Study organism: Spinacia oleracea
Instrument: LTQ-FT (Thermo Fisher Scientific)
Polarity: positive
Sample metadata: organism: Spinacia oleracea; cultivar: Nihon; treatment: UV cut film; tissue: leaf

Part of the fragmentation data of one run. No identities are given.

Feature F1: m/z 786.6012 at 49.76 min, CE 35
388.7982: 12.6
504.4090: 100.0
522.2360: 18.7
523.2653: 13.6
543.1910: 7.6
553.6974: 34.3
643.3107: 19.4
644.3391: 22.3
645.4171: 10.6
672.4059: 7.9
673.3242: 7.5
723.4661: 10.5
767.6607: 14.2
768.6263: 7.4

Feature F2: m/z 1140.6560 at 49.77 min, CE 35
1011.5535: 5.0
1054.5377: 4.4
1081.5837: 36.3
1082.4822: 100.0
1083.4810: 6.1
1112.5493: 3.2
1121.7086: 13.2
1122.5441: 39.3

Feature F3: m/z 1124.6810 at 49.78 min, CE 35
864.5432: 3.9
994.7183: 3.3
995.5679: 10.3
1038.6068: 7.2
1065.9883: 51.9
1066.6238: 100.0
1067.5403: 9.6
1096.6395: 4.3
1105.7900: 5.3
1106.5762: 33.3

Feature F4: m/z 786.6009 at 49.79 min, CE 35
299.1733: 15.1
504.3729: 100.0
514.0078: 15.6
521.4817: 50.0
522.3680: 77.2
553.6440: 27.9
569.0948: 28.3
597.9207: 28.1
603.2390: 34.3
614.3934: 16.0
644.9669: 17.1
654.6483: 20.0
768.4428: 24.5
769.6976: 14.6

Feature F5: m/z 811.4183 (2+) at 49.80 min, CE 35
666.1296: 27.5
680.0190: 69.9
680.8569: 15.0
722.6594: 19.7
727.6139: 6.6
736.5267: 100.0
737.4011: 21.3
788.0357: 15.1
793.2347: 8.9
1065.4114: 9.9
1164.4553: 20.6
1165.5002: 12.5
1221.4670: 10.3
1222.5116: 8.4

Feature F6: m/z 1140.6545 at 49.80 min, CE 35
1010.4866: 3.8
1011.5675: 4.6
1054.5630: 4.9
1081.5183: 63.0
1082.4832: 100.0
1083.5811: 5.4
1112.5983: 3.5
1121.5515: 22.9
1122.5114: 38.6

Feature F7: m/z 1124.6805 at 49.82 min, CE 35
863.3530: 3.0
864.4062: 3.6
994.4943: 6.2
995.5139: 7.8
1037.5660: 3.4
1038.5192: 6.8
1065.5610: 66.0
1066.5461: 100.0
1067.6360: 5.3
1105.5569: 15.8
1106.6030: 24.7

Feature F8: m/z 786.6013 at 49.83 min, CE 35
398.4818: 10.4
493.4672: 16.4
504.3731: 100.0
522.4138: 70.9
523.2614: 11.8
524.4376: 19.5
529.5288: 14.0
603.2745: 7.5
644.1304: 7.5
645.4987: 20.7
655.5720: 11.6
687.3991: 11.3
688.5234: 12.5
759.1796: 8.9

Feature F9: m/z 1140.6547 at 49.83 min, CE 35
1011.5071: 4.7
1053.5062: 3.0
1054.5232: 5.2
1081.4752: 60.7
1082.4924: 100.0
1083.4498: 4.9
1121.5740: 22.5
1122.5293: 41.9

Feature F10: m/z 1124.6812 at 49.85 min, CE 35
863.5587: 3.6
994.5022: 5.8
995.5516: 9.0
1037.5652: 3.1
1038.5583: 5.9
1065.5903: 69.3
1066.5835: 100.0
1067.5970: 7.5
1096.6221: 4.6
1105.5692: 14.9
1106.5869: 26.3

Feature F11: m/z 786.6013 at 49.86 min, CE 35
276.0686: 9.2
445.0433: 8.3
504.3682: 100.0
518.3623: 14.7
522.3615: 49.8
523.2916: 11.5
550.3047: 12.3
554.6313: 14.4
558.2488: 18.4
644.4876: 28.0
645.5205: 16.8
740.2055: 9.4
742.5299: 7.4
754.7410: 25.4

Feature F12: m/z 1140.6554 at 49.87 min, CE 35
1010.5325: 4.6
1011.6309: 5.0
1053.5056: 4.0
1054.5640: 4.6
1081.5328: 98.4
1082.4971: 100.0
1083.4700: 5.4
1121.6021: 36.5
1122.5503: 40.0

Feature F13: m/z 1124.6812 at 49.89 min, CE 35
994.5479: 3.6
995.5394: 8.5
1038.5903: 6.9
1062.6703: 3.2
1065.7034: 46.8
1066.5326: 100.0
1067.5773: 9.3
1096.5568: 4.4
1105.6434: 8.7
1106.5947: 27.7

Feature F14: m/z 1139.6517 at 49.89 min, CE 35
1010.4233: 4.7
1053.4775: 4.4
1081.4944: 100.0
1082.4739: 8.1
1121.4988: 35.8
1122.5963: 3.3

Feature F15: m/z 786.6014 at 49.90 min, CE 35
275.3367: 12.5
299.0390: 13.4
388.3708: 37.0
496.3350: 25.8
504.3557: 100.0
522.3807: 61.4
541.5365: 31.2
567.5319: 13.6
578.0549: 17.4
586.7193: 12.3
603.5091: 59.6
644.3970: 21.1
668.4246: 20.3
708.4569: 27.1

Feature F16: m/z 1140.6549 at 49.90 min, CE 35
1011.4907: 4.9
1054.4500: 5.1
1081.7164: 39.9
1082.5396: 100.0
1083.6174: 9.3
1121.6898: 10.5
1122.5779: 42.0
1123.6060: 4.2

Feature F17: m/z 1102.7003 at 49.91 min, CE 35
339.2715: 7.3
485.2213: 20.4
486.2160: 22.5
487.2692: 7.3
504.2358: 7.0
607.2692: 11.5
608.2888: 8.5
647.1901: 23.0
648.3438: 24.9
665.2650: 100.0
666.2607: 96.2
893.4396: 13.7
1044.2466: 34.6
1084.5178: 43.3

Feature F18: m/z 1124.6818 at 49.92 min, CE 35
864.6052: 3.1
994.6519: 3.9
995.5474: 6.9
1038.5676: 4.7
1065.5005: 26.0
1066.5173: 100.0
1067.6050: 7.7
1096.5769: 3.5
1105.7771: 8.4
1106.6394: 22.2

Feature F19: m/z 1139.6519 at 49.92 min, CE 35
1010.3701: 4.9
1053.5852: 4.5
1081.4717: 100.0
1082.5273: 9.1
1121.5153: 39.2
1122.5396: 3.6

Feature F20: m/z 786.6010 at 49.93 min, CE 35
388.1371: 20.4
445.3130: 30.9
503.8489: 27.0
504.4543: 100.0
505.5213: 13.8
521.5603: 12.7
522.4070: 19.8
545.8760: 14.6
613.3960: 11.1
644.3526: 13.2
645.3939: 51.7
655.3265: 11.0
709.6360: 9.8
768.2265: 22.7

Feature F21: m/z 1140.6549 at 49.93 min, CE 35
1010.5255: 3.2
1011.5542: 4.7
1054.4860: 4.3
1081.4590: 49.3
1082.4729: 100.0
1083.6226: 5.7
1121.6010: 21.4
1122.5618: 34.7

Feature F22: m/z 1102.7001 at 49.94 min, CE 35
339.1274: 9.7
485.2652: 15.8
486.2623: 22.4
607.2538: 8.0
608.2762: 9.1
647.2898: 30.3
648.3632: 23.8
664.6416: 6.0
665.2836: 78.2
666.2609: 100.0
989.4205: 6.6
1044.2025: 27.9
1083.5693: 6.9
1084.5746: 45.2

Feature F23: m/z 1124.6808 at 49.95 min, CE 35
994.5902: 4.6
995.5050: 7.5
1038.4734: 7.1
1065.5598: 31.2
1066.5350: 100.0
1067.6099: 8.5
1096.5916: 3.2
1105.6862: 8.0
1106.6002: 23.8

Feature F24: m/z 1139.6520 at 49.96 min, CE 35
1010.4496: 4.8
1053.4983: 4.4
1081.5081: 100.0
1082.5627: 8.1
1121.5492: 37.1

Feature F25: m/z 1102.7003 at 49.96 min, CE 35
485.2130: 17.8
486.1794: 23.6
487.1478: 9.4
608.2855: 13.0
647.2709: 20.6
648.3415: 31.2
665.1870: 75.0
666.1897: 100.0
892.1370: 12.4
893.2316: 11.0
989.4352: 9.4
1044.2780: 27.8
1083.8984: 16.6
1084.6589: 35.4

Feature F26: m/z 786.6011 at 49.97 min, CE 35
445.6620: 8.2
481.3779: 8.1
504.3845: 100.0
508.3942: 9.3
522.4569: 16.0
548.2547: 6.5
554.3370: 9.9
603.7150: 7.8
611.1085: 9.7
643.5166: 9.3
644.6048: 30.2
645.6297: 7.8
655.3466: 12.9
739.8264: 7.0

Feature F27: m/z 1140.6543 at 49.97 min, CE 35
1011.4202: 4.6
1054.5490: 4.7
1081.4868: 31.1
1082.4733: 100.0
1083.5430: 6.7
1121.7092: 15.1
1122.5483: 37.2
1123.5863: 3.2

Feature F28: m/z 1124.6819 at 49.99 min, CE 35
864.5350: 3.1
995.6299: 8.4
1038.6085: 6.0
1065.6184: 21.9
1066.5514: 100.0
1067.6095: 7.4
1096.4407: 4.5
1105.7469: 6.2
1106.5701: 27.2

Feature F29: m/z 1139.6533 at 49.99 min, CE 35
1010.4897: 4.7
1053.5365: 4.7
1081.5205: 100.0
1082.6296: 7.8
1121.5216: 37.3

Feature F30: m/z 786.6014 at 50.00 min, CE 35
388.1395: 12.4
504.4771: 100.0
522.0449: 15.0
522.6514: 14.3
553.6622: 39.6
602.2968: 13.0
603.3228: 22.4
644.6292: 35.4
655.3813: 19.3
739.6558: 20.7
740.3228: 11.7
764.5543: 16.6
767.4205: 14.1
769.3534: 15.1

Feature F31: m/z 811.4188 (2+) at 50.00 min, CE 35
666.1176: 21.1
680.0244: 61.5
681.0173: 14.5
722.3533: 8.7
722.9607: 11.3
736.5447: 100.0
737.3205: 19.8
788.0792: 16.9
793.5400: 8.3
1065.4047: 6.8
1164.4221: 17.8
1165.4736: 14.5
1221.4265: 10.3
1222.4526: 8.4

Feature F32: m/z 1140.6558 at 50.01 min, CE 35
1010.4652: 3.2
1011.4849: 4.9
1053.5181: 3.1
1054.5417: 5.7
1081.5835: 64.1
1082.4929: 100.0
1083.5554: 4.8
1112.6313: 3.0
1121.5544: 21.9
1122.5540: 42.4

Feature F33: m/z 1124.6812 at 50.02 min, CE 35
863.4425: 4.6
864.5824: 3.1
994.5458: 7.7
995.5555: 7.4
1037.5703: 6.0
1038.5891: 5.5
1065.5503: 100.0
1066.5874: 90.5
1095.5774: 3.3
1096.6472: 3.4
1105.5640: 21.7
1106.5203: 24.5

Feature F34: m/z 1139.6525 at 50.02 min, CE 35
1010.4069: 5.2
1053.4983: 5.1
1081.5200: 100.0
1082.5183: 9.5
1121.5046: 39.5
1122.4749: 5.4

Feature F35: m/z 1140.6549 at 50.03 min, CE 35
1011.5139: 6.4
1054.5562: 5.2
1081.7089: 54.6
1082.5264: 100.0
1083.6068: 6.8
1121.5796: 14.4
1122.5293: 46.7
1123.6938: 3.1

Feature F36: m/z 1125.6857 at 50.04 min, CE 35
865.5144: 3.4
996.5065: 8.8
1039.5510: 5.4
1066.7216: 17.1
1067.5369: 100.0
1068.5532: 5.7
1097.6338: 3.2
1106.9838: 5.8
1107.6174: 24.3

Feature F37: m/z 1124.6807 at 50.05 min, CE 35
864.5609: 3.1
994.5187: 3.5
995.5184: 7.1
1038.6111: 6.7
1065.5298: 40.0
1066.5601: 100.0
1067.5986: 7.1
1096.5634: 3.2
1105.7032: 10.9
1106.5715: 26.4

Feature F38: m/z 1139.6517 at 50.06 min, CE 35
1010.4681: 4.6
1053.5632: 4.9
1081.4932: 100.0
1082.5981: 9.4
1121.5046: 37.9
1122.5667: 4.8

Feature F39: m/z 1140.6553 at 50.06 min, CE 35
1010.5654: 3.0
1011.5129: 4.8
1054.5472: 4.5
1081.6637: 53.2
1082.5389: 100.0
1083.5420: 8.0
1121.7164: 15.9
1122.5417: 41.7

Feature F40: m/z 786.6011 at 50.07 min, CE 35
388.4648: 21.5
475.0995: 20.6
476.3740: 32.8
504.2692: 100.0
522.4061: 37.3
548.1292: 24.5
553.6149: 88.2
610.8507: 21.1
643.9653: 53.2
655.1086: 18.6
735.8417: 22.6
742.7532: 17.1
754.5418: 24.1
767.4889: 36.9

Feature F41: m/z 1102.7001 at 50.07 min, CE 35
339.2140: 8.7
485.2992: 23.8
486.2937: 17.4
607.2505: 11.0
608.2717: 12.2
647.2317: 21.2
648.2299: 32.3
665.2216: 65.4
666.2119: 100.0
891.8121: 7.3
893.4215: 8.7
989.2568: 7.7
1044.2181: 23.0
1084.5781: 33.4

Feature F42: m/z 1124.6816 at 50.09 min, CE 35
864.4187: 3.2
949.3722: 3.3
995.5188: 8.1
1038.6306: 6.5
1065.6820: 24.5
1066.5208: 100.0
1067.5787: 10.0
1105.7430: 5.8
1106.5813: 27.1
1107.6328: 3.1

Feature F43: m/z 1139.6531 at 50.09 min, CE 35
1010.4126: 3.7
1053.4851: 4.7
1081.4918: 100.0
1082.5977: 9.9
1121.4758: 40.1
1122.5707: 3.3

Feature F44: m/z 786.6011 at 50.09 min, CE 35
349.3805: 40.3
388.3335: 49.4
477.0381: 27.8
490.8094: 43.8
504.3024: 100.0
522.2457: 55.8
530.3214: 31.9
555.4261: 27.3
603.5627: 27.1
643.2670: 31.7
644.6768: 34.7
645.5616: 40.6
655.6711: 29.4
740.2015: 43.8

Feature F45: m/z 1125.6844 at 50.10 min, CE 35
865.4618: 3.0
995.5383: 5.0
996.5579: 7.7
1039.5540: 6.1
1066.5349: 59.4
1067.5264: 100.0
1068.6086: 4.9
1097.6029: 3.1
1106.5413: 12.9
1107.5593: 27.2

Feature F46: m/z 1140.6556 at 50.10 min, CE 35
1010.4688: 3.2
1011.4987: 4.5
1054.5963: 3.8
1081.4924: 48.7
1082.4939: 100.0
1083.5288: 6.8
1121.4899: 17.8
1122.5118: 41.0

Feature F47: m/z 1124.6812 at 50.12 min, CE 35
864.4667: 3.4
994.5193: 3.5
995.5011: 6.9
1038.4751: 6.5
1065.4978: 43.8
1066.5059: 100.0
1067.5459: 6.9
1096.5742: 3.7
1105.5303: 9.1
1106.5835: 29.2

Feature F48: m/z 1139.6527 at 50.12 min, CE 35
1010.3969: 5.3
1053.5205: 4.9
1081.4998: 100.0
1082.6234: 8.7
1121.5577: 41.2
1122.5878: 3.8

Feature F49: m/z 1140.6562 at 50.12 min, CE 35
1010.4395: 3.4
1011.5925: 3.4
1054.5381: 4.1
1081.5420: 56.7
1082.5149: 100.0
1083.5377: 4.3
1121.4719: 20.6
1122.5239: 37.5

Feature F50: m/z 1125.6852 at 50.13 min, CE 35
864.5026: 3.2
865.5677: 3.5
995.5416: 6.5
996.5302: 9.0
1038.6000: 3.5
1039.5945: 6.8
1065.9618: 13.9
1066.7327: 69.7
1067.6156: 100.0
1068.5831: 4.8
1097.6007: 4.0
1106.5522: 14.2
1107.5959: 31.9

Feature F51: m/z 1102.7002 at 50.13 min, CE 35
338.9171: 9.5
485.3197: 19.8
486.3277: 21.3
487.2250: 8.5
608.1611: 13.8
647.3188: 24.9
648.3440: 25.1
665.2135: 71.6
666.2891: 100.0
892.2583: 7.8
989.4934: 9.3
1044.4695: 25.8
1084.0647: 14.5
1084.7013: 32.2

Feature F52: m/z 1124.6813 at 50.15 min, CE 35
864.3901: 3.7
994.5305: 3.4
995.5443: 7.8
1037.6622: 3.0
1038.5623: 6.0
1065.7375: 41.7
1066.6383: 100.0
1067.5663: 8.6
1096.6553: 3.8
1105.6479: 7.9
1106.6064: 26.0

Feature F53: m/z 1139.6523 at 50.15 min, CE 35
1010.5212: 4.4
1053.4991: 4.3
1081.5142: 100.0
1082.4364: 8.2
1121.5579: 37.1
1122.5367: 3.0

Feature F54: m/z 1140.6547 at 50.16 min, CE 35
1011.5042: 5.2
1054.6421: 4.0
1081.4946: 49.8
1082.4691: 100.0
1083.4924: 5.5
1121.6271: 24.1
1122.5481: 35.9

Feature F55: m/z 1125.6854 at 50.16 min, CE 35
864.4883: 3.4
865.5634: 3.1
995.5406: 6.1
996.5177: 8.9
1038.6132: 3.3
1039.6082: 7.4
1065.9697: 12.0
1066.7367: 67.2
1067.6046: 100.0
1068.5425: 4.9
1097.6150: 4.1
1106.7214: 14.2
1107.6523: 25.8

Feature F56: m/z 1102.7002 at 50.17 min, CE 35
339.2838: 14.4
485.3138: 24.2
486.2460: 32.7
607.2722: 10.7
647.2125: 21.4
648.2328: 28.1
665.2330: 88.3
666.2302: 100.0
892.2583: 13.1
893.2020: 8.3
971.3695: 9.6
1044.3069: 21.8
1083.6904: 14.0
1084.5734: 34.1

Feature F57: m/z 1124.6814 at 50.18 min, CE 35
863.4993: 4.1
864.5925: 3.5
994.5607: 7.9
995.6384: 9.1
1037.5983: 4.4
1038.5876: 6.3
1065.5270: 83.3
1066.5669: 100.0
1067.6512: 5.5
1095.5371: 3.1
1096.5708: 4.0
1105.5598: 17.7
1106.5862: 27.2

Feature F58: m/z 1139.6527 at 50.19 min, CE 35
1010.5211: 5.6
1053.4464: 4.6
1081.5000: 100.0
1082.5939: 9.7
1121.5588: 38.8
1122.5472: 4.2

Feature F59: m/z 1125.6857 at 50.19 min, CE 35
864.4758: 4.6
865.4506: 3.2
995.5724: 7.9
996.5342: 7.7
1038.4663: 6.3
1039.5610: 6.7
1065.7489: 9.2
1066.6436: 96.3
1067.5542: 100.0
1068.6132: 4.6
1096.6074: 3.3
1097.6149: 3.1
1106.6011: 23.6
1107.5842: 29.2

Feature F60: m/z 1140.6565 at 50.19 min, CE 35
1011.4452: 4.3
1054.5054: 3.9
1081.4817: 49.0
1082.4827: 100.0
1083.5054: 7.4
1121.4617: 18.5
1122.4725: 38.7
1123.5239: 3.1
